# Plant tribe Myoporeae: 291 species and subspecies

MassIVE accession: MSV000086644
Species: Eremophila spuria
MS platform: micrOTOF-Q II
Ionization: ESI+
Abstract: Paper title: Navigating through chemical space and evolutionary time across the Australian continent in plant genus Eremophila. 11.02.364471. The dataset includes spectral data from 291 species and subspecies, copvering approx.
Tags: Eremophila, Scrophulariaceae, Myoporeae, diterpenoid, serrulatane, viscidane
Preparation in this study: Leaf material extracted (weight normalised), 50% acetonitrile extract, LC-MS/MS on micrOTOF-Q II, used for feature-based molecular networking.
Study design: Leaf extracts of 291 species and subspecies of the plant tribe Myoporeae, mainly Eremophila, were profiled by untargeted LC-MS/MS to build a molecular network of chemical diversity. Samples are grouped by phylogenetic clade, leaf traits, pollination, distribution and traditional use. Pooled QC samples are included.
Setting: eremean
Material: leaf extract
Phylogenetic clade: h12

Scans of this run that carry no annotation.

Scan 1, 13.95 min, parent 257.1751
M/Z;Abund
69.0685;0.25
121.0632;0.26
147.0796;0.71
159.0800;0.88
161.0951;0.40
173.0957;1.00
174.0982;0.16
175.1104;0.31
187.1124;0.27
201.1279;0.55

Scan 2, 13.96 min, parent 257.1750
M/Z;Abund
69.0684;0.27
121.0642;0.23
145.0638;0.19
147.0824;0.57
159.0800;1.00
161.0960;0.42
173.0959;0.94
175.1138;0.28
187.1115;0.42
201.1264;0.59

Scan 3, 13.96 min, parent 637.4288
M/Z;Abund
159.0801;0.31
171.0796;0.17
173.0956;0.26
227.1428;0.25
257.1904;0.46
283.2052;1.00
284.2088;0.19
301.2157;0.68
302.2199;0.12
319.2263;0.13

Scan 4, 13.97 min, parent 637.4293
M/Z;Abund
159.0800;0.31
171.0796;0.16
173.0960;0.23
227.1421;0.26
257.1898;0.44
283.2049;1.00
284.2089;0.20
301.2155;0.65
302.2195;0.12
319.2268;0.14

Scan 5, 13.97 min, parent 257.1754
M/Z;Abund
69.0715;0.18
121.0639;0.25
147.0792;0.60
158.0727;0.16
159.0806;1.00
161.0968;0.29
173.0958;0.88
175.1147;0.24
187.1130;0.28
201.1266;0.59

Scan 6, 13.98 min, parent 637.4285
M/Z;Abund
159.0802;0.30
171.0805;0.17
173.0952;0.28
227.1429;0.26
257.1888;0.46
283.2052;1.00
284.2083;0.22
301.2150;0.70
302.2190;0.13
319.2269;0.15

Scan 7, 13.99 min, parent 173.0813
M/Z;Abund
105.0695;0.23
115.0547;0.14
128.0621;0.33
129.0674;0.39
130.0771;0.24
145.0650;0.13
145.1000;0.12
155.0882;0.17
157.0657;0.26
158.0725;1.00

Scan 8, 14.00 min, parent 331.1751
M/Z;Abund
67.0532;0.18
81.0697;0.08
109.1009;1.00
110.1058;0.07
159.0791;0.10
187.0718;0.11
205.0851;0.19
229.0866;0.12
243.0988;0.10
313.1755;0.11

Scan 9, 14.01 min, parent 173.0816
M/Z;Abund
105.0680;0.25
115.0543;0.18
128.0611;0.43
129.0683;0.36
130.0761;0.21
145.0685;0.13
153.0682;0.15
155.0816;0.23
157.0634;0.19
158.0721;1.00

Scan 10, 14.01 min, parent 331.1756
M/Z;Abund
67.0543;0.17
81.0682;0.07
95.0840;0.06
109.1012;1.00
110.1044;0.07
159.0802;0.07
187.0745;0.09
205.0861;0.13
229.0902;0.10
313.1778;0.18

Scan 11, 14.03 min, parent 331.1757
M/Z;Abund
67.0534;0.16
81.0697;0.08
109.1007;1.00
110.1039;0.11
187.0745;0.12
205.0868;0.22
217.0859;0.09
229.0892;0.10
243.0988;0.10
313.1795;0.18

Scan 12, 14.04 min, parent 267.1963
M/Z;Abund
155.0818;0.18
169.1018;1.00
170.1049;0.11
173.1321;0.10
181.0907;0.10
183.1153;0.17
196.1186;0.17
197.1351;0.23
211.1480;0.32
225.1634;0.15

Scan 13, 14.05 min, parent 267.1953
M/Z;Abund
155.0869;0.26
157.1016;0.12
169.0999;1.00
170.1054;0.17
183.1175;0.37
184.1184;0.14
197.1331;0.31
211.1470;0.79
212.1490;0.12
225.1620;0.18

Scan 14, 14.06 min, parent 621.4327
M/Z;Abund
159.0797;0.23
171.0791;0.26
173.0950;0.53
211.1492;0.35
229.1574;0.20
257.1923;0.37
267.2078;1.00
268.2110;0.25
283.2054;0.65
301.2105;0.43

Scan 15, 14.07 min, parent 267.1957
M/Z;Abund
155.0848;0.16
169.0998;1.00
170.1053;0.26
173.1295;0.13
183.1144;0.23
196.1263;0.13
197.1328;0.30
199.1455;0.11
211.1489;0.66
212.1514;0.10

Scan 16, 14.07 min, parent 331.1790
M/Z;Abund
67.0533;0.18
109.1014;1.00
110.1045;0.10
159.0820;0.08
187.0752;0.12
205.0857;0.24
228.0739;0.09
229.0840;0.12
243.1037;0.10
313.1790;0.17

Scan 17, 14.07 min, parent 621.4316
M/Z;Abund
173.0959;0.25
211.1517;0.27
227.1412;0.18
229.1585;0.25
257.1874;0.33
267.2103;1.00
268.2116;0.22
283.2044;0.55
301.2151;0.36
320.2549;0.18

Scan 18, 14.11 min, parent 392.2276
M/Z;Abund
69.0690;0.32
109.1008;0.21
187.0744;0.51
187.1081;0.33
189.0891;0.19
201.0883;0.23
215.1062;1.00
241.1210;0.37
297.1925;0.31
376.2592;0.25

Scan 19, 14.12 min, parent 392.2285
M/Z;Abund
69.0695;0.35
187.0760;0.53
187.1107;0.68
201.0898;0.34
215.1053;1.00
216.1105;0.24
227.1088;0.22
241.1238;0.27
297.1813;0.41
376.2560;0.21

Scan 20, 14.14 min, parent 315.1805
M/Z;Abund
69.0687;0.14
157.0636;0.13
187.0751;0.13
189.0934;0.23
195.1181;0.21
201.0897;1.00
202.0948;0.13
223.1114;0.33
241.1217;0.34
257.1543;0.20

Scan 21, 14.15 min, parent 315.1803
M/Z;Abund
69.0687;0.18
157.0649;0.14
187.0742;0.13
189.0899;0.30
195.1146;0.32
201.0913;1.00
202.0958;0.14
223.1123;0.48
241.1224;0.37
257.1495;0.21

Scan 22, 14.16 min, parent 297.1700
M/Z;Abund
169.0985;0.27
187.1101;1.00
188.1129;0.21
195.1161;0.16
197.0963;0.18
215.1088;0.32
223.1148;0.20
227.1068;0.15
241.1225;0.30
255.1469;0.13

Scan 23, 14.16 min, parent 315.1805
M/Z;Abund
69.0701;0.16
157.0654;0.16
175.0750;0.20
189.0930;0.26
195.1165;0.29
201.0907;1.00
223.1101;0.42
241.1225;0.37
257.1561;0.19
259.1324;0.16

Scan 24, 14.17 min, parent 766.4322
M/Z;Abund
241.1231;0.12
259.1338;0.19
297.1847;1.00
298.1857;0.16
315.1955;0.71
316.1974;0.16
357.2067;0.12
375.2155;0.13
392.2415;0.89
393.2433;0.23

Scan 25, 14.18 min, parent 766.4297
M/Z;Abund
241.1212;0.13
259.1341;0.20
297.1846;1.00
298.1862;0.21
315.1940;0.83
316.1974;0.17
357.2063;0.13
375.2152;0.15
392.2423;0.91
393.2433;0.17

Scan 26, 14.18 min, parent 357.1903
M/Z;Abund
123.1197;0.09
195.1201;0.16
213.1220;0.17
215.1078;0.08
223.1103;0.18
224.1143;0.07
241.1212;1.00
242.1264;0.09
297.1874;0.51
298.1842;0.17

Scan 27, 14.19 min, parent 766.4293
M/Z;Abund
241.1195;0.15
259.1327;0.23
297.1845;1.00
298.1877;0.20
315.1943;0.87
316.1984;0.16
357.2047;0.11
375.2146;0.16
392.2414;0.94
393.2435;0.19

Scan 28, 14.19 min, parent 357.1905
M/Z;Abund
109.1001;0.10
195.1204;0.11
213.1262;0.24
223.1133;0.20
228.1165;0.09
241.1225;1.00
242.1226;0.12
255.1390;0.09
297.1838;0.53
298.1895;0.12

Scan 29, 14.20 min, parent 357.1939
M/Z;Abund
189.0868;0.13
195.1161;0.24
201.0887;0.16
213.1239;0.23
223.1132;0.26
241.1228;1.00
242.1288;0.17
255.1418;0.13
297.1837;0.57
298.1874;0.16

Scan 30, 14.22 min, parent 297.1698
M/Z;Abund
159.1146;0.11
169.0981;0.16
173.0948;0.11
187.1113;1.00
188.1096;0.19
197.0985;0.19
213.0902;0.33
215.1036;0.24
223.1107;0.13
241.1248;0.24

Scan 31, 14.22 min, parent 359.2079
M/Z;Abund
69.0700;0.34
109.1002;0.25
157.0661;0.25
161.0947;1.00
173.0952;0.31
175.1108;0.92
187.0715;0.29
189.0906;0.30
213.1246;0.25
299.2012;0.33

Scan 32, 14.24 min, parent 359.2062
M/Z;Abund
69.0693;0.53
157.0632;0.58
161.0956;1.00
173.0957;0.43
175.1126;0.73
187.0776;0.41
189.0911;0.45
201.0928;0.37
213.1231;0.32
299.2016;1.00

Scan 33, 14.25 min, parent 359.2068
M/Z;Abund
69.0689;0.46
109.0998;0.39
157.0641;0.57
161.0945;0.55
171.0815;0.34
175.0768;0.37
175.1095;0.47
187.0741;0.37
189.0898;0.51
299.1974;1.00

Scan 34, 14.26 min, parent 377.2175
M/Z;Abund
123.1169;0.23
157.0637;0.19
175.0754;0.50
187.0764;0.25
189.0904;0.30
203.1056;0.26
215.1069;0.32
243.1369;0.30
259.1676;0.33
299.1986;1.00

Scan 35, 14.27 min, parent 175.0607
M/Z;Abund
103.0521;0.09
128.0598;0.61
129.0700;1.00
130.0715;0.12
145.0636;0.07
146.0681;0.09
155.0597;0.10
157.0656;0.07
158.0695;0.06
159.0771;0.06

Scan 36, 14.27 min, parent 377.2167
M/Z;Abund
123.1155;0.24
175.0741;0.45
187.0757;0.25
189.0907;0.32
203.1073;0.21
215.1063;0.28
243.1368;0.33
259.1682;0.32
299.1990;1.00
300.2008;0.25

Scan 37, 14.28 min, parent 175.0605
M/Z;Abund
91.0533;0.06
103.0525;0.07
127.0546;0.09
128.0624;0.63
129.0691;1.00
130.0744;0.11
131.0846;0.07
155.0606;0.11
157.0637;0.12
158.0712;0.04

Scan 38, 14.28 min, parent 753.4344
M/Z;Abund
123.1170;0.17
175.0750;0.26
189.0884;0.10
259.1681;0.08
299.1999;0.79
300.2020;0.20
317.2099;1.00
318.2149;0.18
359.2208;0.49
360.2227;0.10

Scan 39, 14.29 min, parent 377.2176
M/Z;Abund
123.1163;0.19
157.0631;0.22
175.0743;0.43
187.0744;0.31
189.0884;0.29
203.1060;0.20
243.1375;0.34
259.1685;0.35
299.1991;1.00
300.2023;0.20

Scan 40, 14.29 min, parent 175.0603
M/Z;Abund
77.0362;0.05
91.0560;0.07
127.0524;0.07
128.0637;0.53
129.0681;1.00
130.0712;0.14
131.0882;0.10
155.0601;0.09
157.0662;0.08
158.0675;0.06

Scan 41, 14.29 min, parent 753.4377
M/Z;Abund
123.1155;0.15
175.0759;0.24
189.0915;0.08
259.1692;0.07
299.2007;0.81
300.2021;0.16
317.2097;1.00
318.2156;0.21
359.2202;0.51
360.2251;0.11

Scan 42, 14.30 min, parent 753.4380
M/Z;Abund
123.1161;0.15
175.0752;0.25
189.0915;0.12
259.1678;0.10
299.1986;0.77
300.2029;0.15
317.2097;1.00
318.2142;0.20
359.2216;0.45
360.2228;0.12

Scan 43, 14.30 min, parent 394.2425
M/Z;Abund
69.0693;0.32
123.1175;0.42
157.0644;0.30
175.0748;1.00
187.1001;0.31
189.0906;0.63
215.1048;0.46
243.1425;0.29
259.1694;0.40
299.1997;0.59

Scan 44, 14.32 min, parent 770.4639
M/Z;Abund
175.0697;0.14
299.1985;0.45
300.2051;0.08
317.2113;1.00
318.2149;0.25
359.2215;0.64
360.2239;0.17
377.2336;0.21
394.2543;0.11
397.1957;0.12

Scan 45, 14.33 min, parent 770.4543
M/Z;Abund
175.0697;0.14
299.1989;0.36
300.2057;0.09
317.2093;1.00
318.2079;0.16
359.2192;0.62
360.2267;0.16
377.2342;0.15
394.2539;0.06
397.1930;0.23

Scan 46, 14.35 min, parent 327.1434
M/Z;Abund
69.0695;0.28
83.0115;0.37
95.0855;0.16
227.0728;0.22
231.0650;1.00
232.0652;0.25
241.0912;0.26
245.0770;0.26
257.0796;0.25
271.0948;0.26

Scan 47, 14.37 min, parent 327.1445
M/Z;Abund
83.0127;0.54
227.0706;0.41
231.0645;1.00
232.0693;0.23
241.0846;0.43
245.0818;0.34
257.0782;0.27
267.1347;0.20
271.0952;0.31
309.1491;0.20

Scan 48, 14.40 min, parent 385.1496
M/Z;Abund
95.0863;0.17
213.0868;0.17
215.0674;0.26
227.1008;0.12
243.0640;0.13
279.1553;0.13
297.1482;0.31
325.1431;1.00
326.1465;0.22
343.1486;0.18

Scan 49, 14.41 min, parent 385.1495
M/Z;Abund
95.0852;0.16
213.0910;0.11
215.0686;0.23
241.0505;0.11
251.1425;0.22
279.1375;0.11
297.1500;0.35
325.1427;1.00
326.1449;0.27
343.1527;0.20

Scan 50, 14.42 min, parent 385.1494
M/Z;Abund
95.0859;0.17
215.0700;0.24
241.0840;0.10
243.0654;0.12
251.1443;0.11
279.1371;0.16
297.1495;0.37
325.1429;1.00
326.1418;0.19
343.1518;0.15

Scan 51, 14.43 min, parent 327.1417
M/Z;Abund
69.0688;0.22
83.0113;0.39
227.0680;0.39
231.0648;1.00
232.0658;0.20
241.0885;0.18
245.0826;0.22
257.0786;0.27
271.0953;0.33
309.1474;0.17

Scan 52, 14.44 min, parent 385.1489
M/Z;Abund
95.0854;0.21
213.0863;0.13
215.0686;0.23
243.0639;0.13
251.1415;0.14
279.1378;0.17
297.1485;0.35
325.1425;1.00
326.1465;0.19
343.1490;0.20

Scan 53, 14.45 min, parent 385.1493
M/Z;Abund
95.0853;0.20
215.0694;0.26
241.0845;0.15
243.0677;0.12
251.1430;0.15
279.1392;0.17
297.1478;0.34
325.1421;1.00
326.1444;0.20
343.1491;0.18

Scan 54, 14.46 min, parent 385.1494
M/Z;Abund
95.0846;0.24
215.0681;0.28
227.1048;0.09
243.0629;0.17
251.1429;0.18
279.1339;0.15
297.1462;0.39
325.1426;1.00
326.1471;0.23
343.1509;0.16

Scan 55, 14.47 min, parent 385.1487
M/Z;Abund
95.0855;0.20
215.0692;0.25
243.0655;0.12
251.1410;0.23
269.1515;0.09
279.1386;0.17
297.1456;0.36
325.1415;1.00
326.1451;0.24
343.1540;0.17

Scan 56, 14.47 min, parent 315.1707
M/Z;Abund
69.0685;0.21
83.0849;0.26
195.1157;0.35
213.0901;0.22
215.1074;0.31
223.1107;0.48
228.1125;0.44
241.1219;1.00
242.1234;0.21
297.1867;0.45

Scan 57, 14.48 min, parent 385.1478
M/Z;Abund
95.0846;0.19
215.0689;0.18
243.0637;0.13
251.1414;0.18
279.1395;0.13
297.1476;0.32
298.1501;0.11
325.1422;1.00
326.1479;0.22
343.1498;0.16

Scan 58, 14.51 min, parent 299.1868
M/Z;Abund
69.0701;0.25
159.0793;0.42
171.0801;0.25
173.0963;0.49
185.0940;1.00
199.1101;0.31
201.1269;0.58
225.1272;0.69
241.1566;0.50
243.1344;0.25

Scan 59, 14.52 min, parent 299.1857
M/Z;Abund
83.0835;0.25
159.0786;0.64
173.0955;0.56
185.0960;1.00
199.1132;0.25
201.1249;0.75
207.1153;0.32
225.1267;0.69
241.1555;0.58
243.1364;0.27

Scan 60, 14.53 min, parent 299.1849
M/Z;Abund
69.0690;0.28
159.0805;0.54
173.0958;0.50
185.0954;1.00
199.1118;0.23
201.1271;0.54
207.1158;0.35
225.1261;0.47
241.1574;0.46
243.1357;0.21
